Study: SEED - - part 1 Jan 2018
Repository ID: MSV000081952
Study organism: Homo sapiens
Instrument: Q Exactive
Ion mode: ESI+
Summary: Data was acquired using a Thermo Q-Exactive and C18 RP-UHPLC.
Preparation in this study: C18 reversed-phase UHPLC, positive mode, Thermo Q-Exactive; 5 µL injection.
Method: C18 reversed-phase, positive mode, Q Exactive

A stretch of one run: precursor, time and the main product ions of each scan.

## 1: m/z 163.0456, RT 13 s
163.046 (0.385)
151.975 (0.127)
150.967 (0.415)
146.030 (0.089)
144.957 (0.087)
140.030 (0.719)
139.982 (1.000)
134.972 (0.484)
134.962 (0.077)
133.965 (0.696)
132.957 (0.767)
119.975 (0.267)
118.978 (0.428)
118.967 (0.192)
118.035 (0.124)
117.980 (0.313)
117.970 (0.284)
116.972 (0.114)
116.966 (0.250)
116.962 (0.292)
116.951 (0.070)
115.964 (0.078)
115.954 (0.459)
114.956 (0.092)
111.957 (0.112)
105.033 (0.150)
102.970 (0.188)
100.967 (0.606)
100.024 (0.222)
93.946 (0.186)
92.962 (0.083)
84.960 (0.667)
80.945 (0.166)
77.951 (0.111)
75.936 (0.351)
59.941 (0.341)

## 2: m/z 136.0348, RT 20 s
136.035 (0.296)
122.019 (1.000)
113.019 (0.374)
102.970 (0.048)
99.003 (0.149)
97.008 (0.105)
91.054 (0.107)
84.960 (0.167)

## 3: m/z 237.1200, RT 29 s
237.124 (1.000)
213.970 (0.087)
213.922 (0.592)
213.199 (0.065)
206.105 (0.074)
201.923 (0.087)
192.066 (0.115)
190.953 (0.389)
189.101 (0.097)
183.911 (0.083)
172.943 (0.252)
146.060 (0.093)
136.076 (0.083)
90.977 (0.116)
55.935 (0.118)

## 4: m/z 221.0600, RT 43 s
221.059 (1.000)
186.090 (0.440)
185.082 (0.163)
162.007 (0.044)
140.142 (0.022)
108.068 (0.023)
90.977 (0.389)
84.960 (0.033)

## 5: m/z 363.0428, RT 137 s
363.045 (0.434)
354.060 (0.057)
353.059 (1.000)
335.047 (0.400)
325.147 (0.046)
247.139 (0.046)
226.051 (0.087)
208.040 (0.264)
200.182 (0.047)
168.894 (0.044)
152.035 (0.051)
86.921 (0.043)
84.960 (0.048)

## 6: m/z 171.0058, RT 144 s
150.014 (1.000)
149.961 (0.054)
149.941 (0.137)
148.977 (0.272)
132.004 (0.180)
130.966 (0.101)
125.961 (0.079)
122.019 (0.592)
107.950 (0.059)
99.003 (0.092)
90.903 (0.041)

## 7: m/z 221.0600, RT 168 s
221.059 (1.000)
187.094 (0.021)
186.090 (0.440)
185.082 (0.151)
108.068 (0.039)

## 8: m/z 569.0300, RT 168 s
518.268 (0.058)
348.065 (0.047)
285.020 (0.442)
221.983 (0.057)
156.011 (1.000)
108.044 (0.200)
53.000 (0.044)

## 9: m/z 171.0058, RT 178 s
150.014 (1.000)
149.941 (0.100)
148.977 (0.200)
132.004 (0.211)
130.967 (0.103)
125.961 (0.075)
122.019 (0.628)
99.003 (0.085)
90.903 (0.042)

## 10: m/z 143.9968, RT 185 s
122.019 (0.363)
121.966 (0.060)
120.981 (0.137)
120.024 (0.050)
102.970 (0.258)
97.008 (0.044)
88.023 (0.372)
84.960 (1.000)
79.018 (0.541)
70.013 (0.065)
56.965 (0.102)

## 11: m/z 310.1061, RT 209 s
310.106 (1.000)
282.076 (0.288)
258.818 (0.063)
238.086 (0.296)
101.060 (0.070)

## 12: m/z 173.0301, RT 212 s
150.014 (1.000)
149.941 (0.084)
148.977 (0.161)
132.003 (0.182)
130.966 (0.050)
122.019 (0.582)
99.003 (0.102)
